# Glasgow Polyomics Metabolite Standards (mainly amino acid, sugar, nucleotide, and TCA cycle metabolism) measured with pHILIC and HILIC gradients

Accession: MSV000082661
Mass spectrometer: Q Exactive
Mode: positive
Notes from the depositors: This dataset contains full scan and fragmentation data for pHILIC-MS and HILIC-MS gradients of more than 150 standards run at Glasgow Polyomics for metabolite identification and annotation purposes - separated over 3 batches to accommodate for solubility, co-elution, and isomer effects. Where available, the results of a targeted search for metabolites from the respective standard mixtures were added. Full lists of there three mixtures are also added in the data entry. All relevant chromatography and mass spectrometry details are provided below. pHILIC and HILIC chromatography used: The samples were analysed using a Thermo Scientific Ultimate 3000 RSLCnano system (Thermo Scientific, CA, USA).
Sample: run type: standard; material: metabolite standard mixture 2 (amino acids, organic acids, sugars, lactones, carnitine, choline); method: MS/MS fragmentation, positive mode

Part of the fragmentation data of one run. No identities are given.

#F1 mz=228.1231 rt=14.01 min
[[53.0390, 20]  [55.9347, 3]  [56.0498, 19]  [57.0338, 9]  [79.0543, 33]  [95.0492, 5]  [104.0706, 27]  [107.0492, 100]  [122.0812, 91]]

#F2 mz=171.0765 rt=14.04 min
[[55.0546, 5]  [68.0496, 5]  [72.0444, 10]  [81.0447, 6]  [84.0444, 6]  [89.0710, 4]  [95.0604, 41]  [96.0682, 100]  [97.0761, 21]  [125.0710, 43]  [171.0765, 49]]

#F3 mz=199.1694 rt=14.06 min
[[53.0026, 10]  [55.0546, 20]  [69.0700, 100]  [83.0855, 4]  [111.1169, 32]]

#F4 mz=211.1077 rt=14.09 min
[[53.0389, 17]  [58.0654, 42]  [65.0387, 18]  [67.0543, 17]  [80.0494, 24]  [91.0542, 8]  [92.0494, 27]  [93.0573, 9]  [98.9842, 56]  [105.0335, 15]  [108.0444, 91]  [109.0760, 18]  [110.0601, 7]  [120.0444, 49]  [138.0786, 19]  [139.0867, 17]  [151.0866, 38]  [165.1023, 57]  [166.0500, 23]  [193.0973, 19]  [194.0812, 75]  [211.1078, 100]]

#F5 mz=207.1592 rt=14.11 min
[[53.0027, 8]  [55.0546, 22]  [57.0702, 59]  [83.0856, 5]  [89.0598, 100]  [101.0962, 12]  [107.0704, 9]  [116.0496, 5]  [119.0367, 5]  [130.0864, 4]  [133.0860, 5]  [147.0681, 6]  [151.0965, 4]  [162.0552, 8]  [162.0914, 5]  [190.0864, 18]]

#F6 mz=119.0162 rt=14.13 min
[[53.0026, 6]  [55.0182, 21]  [57.9875, 6]  [58.9953, 9]  [59.9667, 3]  [60.0031, 3]  [61.0110, 11]  [71.0128, 3]  [73.0107, 13]  [73.0285, 74]  [74.9900, 52]  [75.0264, 9]  [77.0056, 100]  [119.0162, 19]]

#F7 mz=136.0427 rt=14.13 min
[[55.0182, 12]  [58.9953, 3]  [61.0110, 5]  [71.0129, 3]  [73.0285, 74]  [74.0060, 4]  [74.9900, 30]  [75.0137, 3]  [75.0264, 8]  [77.0056, 68]  [90.0373, 20]  [119.0162, 100]]

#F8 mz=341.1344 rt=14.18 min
[[55.0183, 42]  [57.0703, 22]  [58.0655, 27]  [67.0544, 21]  [68.0497, 28]  [84.0444, 35]  [94.0652, 21]  [96.0807, 16]  [124.0758, 19]  [134.0602, 23]  [150.0551, 18]  [152.0709, 31]  [160.0760, 22]  [161.0711, 29]  [161.0792, 18]  [163.0867, 79]  [177.0660, 19]  [177.1022, 30]  [189.0663, 18]  [207.0768, 32]  [298.0923, 42]  [341.1346, 100]]

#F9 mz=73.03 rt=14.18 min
[[53.0025, 8]  [55.0182, 100]  [55.0546, 25]  [57.9875, 19]  [73.0285, 24]]

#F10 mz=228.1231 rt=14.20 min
[[53.0390, 19]  [56.0498, 16]  [57.0338, 7]  [79.0543, 29]  [95.0492, 4]  [104.0706, 28]  [107.0492, 100]  [122.0812, 91]]

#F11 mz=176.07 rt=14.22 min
[[53.0389, 3]  [71.0492, 3]  [78.0464, 3]  [89.0386, 9]  [91.0543, 9]  [100.0757, 7]  [103.0543, 11]  [104.0496, 26]  [105.0574, 54]  [111.0315, 3]  [115.0418, 9]  [117.0575, 33]  [121.0647, 4]  [130.0654, 22]  [130.0862, 3]  [133.0523, 87]  [143.0367, 4]  [148.0756, 10]  [158.0602, 30]  [158.0812, 3]  [161.0474, 20]  [176.0707, 100]]

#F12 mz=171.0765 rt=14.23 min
[[68.0496, 6]  [72.0445, 4]  [81.0448, 6]  [84.0444, 3]  [95.0604, 41]  [96.0682, 100]  [97.0761, 20]  [125.0710, 41]  [171.0765, 55]]

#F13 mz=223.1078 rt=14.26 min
[[91.0543, 12]  [95.0492, 4]  [103.0543, 4]  [104.0495, 3]  [105.0574, 10]  [117.0574, 11]  [119.0492, 4]  [133.0523, 27]  [136.0758, 8]  [145.0524, 3]  [148.0757, 5]  [158.0602, 17]  [161.0472, 9]  [165.0548, 3]  [176.0707, 100]]

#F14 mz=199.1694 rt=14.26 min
[[53.0026, 12]  [55.0546, 20]  [69.0700, 100]  [83.0855, 3]  [111.1169, 28]]

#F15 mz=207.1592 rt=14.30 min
[[53.0026, 8]  [55.0546, 24]  [57.0702, 63]  [83.0856, 6]  [89.0597, 100]  [101.0962, 11]  [107.0704, 8]  [130.0862, 6]  [133.0860, 5]  [147.0682, 4]  [162.0553, 4]  [190.0864, 14]]

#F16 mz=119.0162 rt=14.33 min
[[53.0026, 6]  [55.0182, 25]  [57.9875, 5]  [58.9953, 9]  [61.0109, 9]  [73.0107, 13]  [73.0285, 82]  [74.9900, 42]  [75.0264, 13]  [77.0056, 100]  [91.0213, 4]  [119.0162, 21]]

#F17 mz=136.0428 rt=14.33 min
[[53.0026, 3]  [55.0182, 13]  [58.9953, 4]  [61.0109, 7]  [73.0285, 77]  [74.0060, 4]  [74.9900, 33]  [75.0263, 7]  [77.0056, 63]  [90.0372, 23]  [91.0213, 3]  [91.0543, 8]  [92.0243, 3]  [94.0399, 4]  [119.0162, 100]]

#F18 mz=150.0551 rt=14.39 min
[[53.0026, 4]  [53.0390, 27]  [65.0388, 21]  [67.0544, 68]  [79.0542, 9]  [93.0574, 7]  [94.0652, 100]  [96.0444, 4]  [106.0652, 18]  [122.0601, 34]  [150.0551, 72]]

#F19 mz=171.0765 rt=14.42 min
[[55.0546, 4]  [68.0497, 6]  [72.0445, 8]  [81.0448, 5]  [84.0445, 5]  [89.0710, 3]  [95.0604, 40]  [96.0683, 100]  [97.0761, 20]  [125.0711, 43]  [154.0806, 4]  [171.0766, 47]]

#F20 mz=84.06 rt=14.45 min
[[53.0026, 91]  [53.9978, 9]  [55.0546, 3]  [56.0498, 100]  [59.0494, 4]]

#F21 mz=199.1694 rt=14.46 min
[[53.0026, 11]  [55.0546, 19]  [69.0700, 100]  [83.0855, 3]  [111.1168, 32]]

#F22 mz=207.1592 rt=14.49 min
[[53.0025, 7]  [55.0546, 26]  [57.0702, 56]  [83.0855, 8]  [89.0597, 100]  [101.0962, 10]  [107.0703, 8]  [130.0864, 4]  [133.0861, 6]]

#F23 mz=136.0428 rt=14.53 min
[[53.0026, 3]  [55.0182, 10]  [61.0109, 7]  [67.0292, 6]  [71.0128, 4]  [73.0284, 74]  [74.0059, 5]  [74.9900, 29]  [75.0137, 3]  [75.0264, 8]  [77.0056, 66]  [90.0372, 23]  [91.0543, 23]  [92.0243, 10]  [94.0400, 12]  [109.0510, 3]  [119.0162, 100]  [119.0353, 44]]

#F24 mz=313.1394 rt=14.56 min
[[55.0182, 19]  [58.0654, 100]  [67.0544, 13]  [79.0542, 18]  [80.0495, 17]  [81.0336, 17]  [91.0542, 15]  [94.0652, 23]  [95.0492, 12]  [106.0652, 15]  [108.0808, 21]  [110.0601, 15]  [118.0652, 15]  [120.0808, 36]  [132.0808, 13]  [135.0917, 12]  [136.0757, 14]  [148.0757, 17]  [197.1285, 18]  [270.0971, 31]  [295.1301, 13]  [313.1397, 31]]

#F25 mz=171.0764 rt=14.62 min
[[55.0546, 5]  [68.0496, 6]  [69.0700, 4]  [72.0445, 12]  [81.0448, 5]  [84.0444, 8]  [89.0710, 4]  [95.0604, 42]  [96.0682, 100]  [97.0761, 23]  [125.0711, 43]  [153.0624, 4]  [171.0766, 51]]

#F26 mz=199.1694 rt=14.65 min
[[53.0026, 12]  [55.0546, 22]  [69.0700, 100]  [83.0855, 4]  [111.1169, 29]]

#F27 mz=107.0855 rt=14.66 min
[[53.0389, 4]  [65.0388, 28]  [79.0542, 21]  [91.0543, 100]  [105.0699, 21]  [107.0856, 30]]

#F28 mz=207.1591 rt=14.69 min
[[53.0026, 8]  [55.0546, 26]  [57.0702, 59]  [83.0855, 6]  [89.0597, 100]  [101.0961, 13]  [107.0703, 6]  [133.0860, 5]]

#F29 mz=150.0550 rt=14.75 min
[[53.0026, 4]  [53.0390, 29]  [65.0388, 20]  [67.0544, 71]  [79.0542, 7]  [93.0574, 6]  [94.0652, 100]  [96.0445, 4]  [106.0652, 18]  [122.0601, 31]  [150.0551, 75]]

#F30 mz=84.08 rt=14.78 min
[[53.0026, 70]  [53.9978, 4]  [56.0499, 86]  [67.0544, 3]  [84.0809, 100]]

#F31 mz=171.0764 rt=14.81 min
[[55.0546, 4]  [68.0496, 6]  [72.0444, 6]  [81.0447, 6]  [84.0444, 4]  [89.0710, 3]  [95.0604, 42]  [96.0682, 100]  [97.0761, 23]  [125.0710, 47]  [171.0765, 50]]

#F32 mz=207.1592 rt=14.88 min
[[53.0026, 6]  [55.0547, 26]  [57.0703, 53]  [83.0855, 7]  [89.0598, 100]  [101.0962, 14]  [107.0704, 8]  [133.0860, 7]]

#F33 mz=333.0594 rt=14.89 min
[[53.0390, 8]  [55.0295, 4]  [81.0336, 47]  [82.0400, 4]  [94.0401, 7]  [110.0350, 14]  [119.0354, 9]  [137.0459, 100]]

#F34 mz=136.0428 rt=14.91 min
[[55.0182, 10]  [61.0109, 6]  [65.0388, 3]  [73.0285, 72]  [74.0060, 4]  [74.9900, 33]  [75.0264, 8]  [77.0056, 61]  [90.0373, 20]  [91.0543, 23]  [92.0244, 4]  [109.0108, 7]  [119.0162, 100]]

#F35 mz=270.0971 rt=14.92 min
[[53.0389, 11]  [65.0387, 10]  [67.0544, 35]  [94.0652, 72]  [106.0651, 9]  [117.0573, 12]  [122.0601, 46]  [123.0679, 18]  [136.0757, 17]  [138.0552, 17]  [147.0678, 12]  [148.0757, 12]  [150.0551, 54]  [160.0758, 50]  [168.0657, 100]  [172.0758, 16]  [176.0708, 13]  [178.0862, 17]  [190.0864, 23]  [234.0765, 22]  [252.0866, 49]  [270.0975, 28]]

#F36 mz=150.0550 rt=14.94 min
[[53.0025, 3]  [53.0390, 26]  [65.0388, 21]  [67.0544, 75]  [79.0542, 8]  [93.0573, 7]  [94.0400, 4]  [94.0651, 100]  [96.0443, 5]  [106.0651, 16]  [122.0601, 32]  [150.0550, 73]]

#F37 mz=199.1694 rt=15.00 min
[[53.0026, 11]  [55.0546, 18]  [69.0700, 100]  [111.1169, 29]]

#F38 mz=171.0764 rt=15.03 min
[[55.0546, 6]  [68.0497, 7]  [72.0445, 12]  [81.0448, 6]  [84.0445, 8]  [89.0710, 4]  [95.0604, 43]  [96.0683, 100]  [97.0761, 21]  [125.0711, 40]  [171.0766, 54]]

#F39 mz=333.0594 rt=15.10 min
[[53.0390, 8]  [55.0294, 4]  [81.0335, 46]  [82.0400, 4]  [94.0400, 6]  [110.0350, 14]  [119.0353, 9]  [137.0459, 100]]

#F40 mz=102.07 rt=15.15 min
[[56.9651, 14]  [60.0447, 4]  [61.0399, 100]  [102.0714, 12]]

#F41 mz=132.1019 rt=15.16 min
[[69.0336, 13]  [71.0492, 7]  [87.0441, 100]  [114.0914, 21]  [132.1020, 24]]

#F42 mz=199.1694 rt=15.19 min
[[53.0026, 10]  [55.0546, 19]  [69.0700, 100]  [83.0855, 4]  [111.1169, 30]]

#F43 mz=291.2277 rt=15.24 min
[[60.0811, 40]  [87.0441, 82]  [146.1176, 100]]

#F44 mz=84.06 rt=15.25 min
[[53.0026, 92]  [53.9978, 5]  [55.0546, 3]  [56.0498, 100]]

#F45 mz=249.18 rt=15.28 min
[[58.0654, 44]  [59.0732, 28]  [118.0862, 100]]

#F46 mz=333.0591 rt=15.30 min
[[53.0390, 8]  [55.0294, 4]  [81.0335, 45]  [82.0400, 4]  [94.0400, 6]  [110.0349, 15]  [119.0352, 9]  [137.0458, 100]]

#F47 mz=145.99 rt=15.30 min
[[58.0654, 4]  [60.0810, 53]  [87.0440, 100]]

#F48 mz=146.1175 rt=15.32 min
[[58.0654, 4]  [60.0811, 54]  [87.0441, 100]  [146.1176, 41]]

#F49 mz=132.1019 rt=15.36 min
[[69.0336, 12]  [71.0492, 6]  [87.0441, 100]  [114.0914, 21]  [132.1019, 25]]

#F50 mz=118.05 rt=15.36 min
[[58.0654, 100]  [59.0732, 65]]

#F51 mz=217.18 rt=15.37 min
[[53.0025, 7]  [53.0390, 21]  [55.0546, 13]  [57.0702, 5]  [69.0700, 55]  [81.0335, 100]  [89.0597, 6]  [111.1169, 21]]

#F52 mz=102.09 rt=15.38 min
[[53.0026, 3]  [56.9651, 13]  [60.0446, 4]  [61.0399, 100]]

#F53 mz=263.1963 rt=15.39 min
[[60.0810, 42]  [87.0440, 81]  [146.1175, 100]]

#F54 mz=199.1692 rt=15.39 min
[[53.0026, 11]  [55.0546, 19]  [69.0700, 100]  [83.0855, 4]  [111.1168, 29]]

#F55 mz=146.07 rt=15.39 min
[[58.0654, 4]  [60.0810, 55]  [87.0440, 100]]

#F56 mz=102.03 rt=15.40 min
[[56.9651, 11]  [60.0447, 4]  [61.0399, 100]]

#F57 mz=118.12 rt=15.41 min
[[58.0654, 100]  [59.0732, 64]]

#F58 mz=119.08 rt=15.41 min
[[58.0654, 73]  [59.0688, 100]  [59.0732, 44]  [60.0765, 69]]

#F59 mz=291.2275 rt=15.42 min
[[60.0810, 44]  [87.0440, 83]  [146.1175, 100]]

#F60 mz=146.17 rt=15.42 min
[[58.0654, 5]  [60.0810, 55]  [87.0440, 100]]

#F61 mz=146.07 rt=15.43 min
[[58.0654, 4]  [60.0810, 53]  [87.0440, 100]]

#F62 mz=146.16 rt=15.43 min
[[58.0654, 4]  [60.0810, 52]  [87.0440, 100]]

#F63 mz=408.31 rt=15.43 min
[[60.0810, 42]  [87.0440, 85]  [146.1175, 100]]
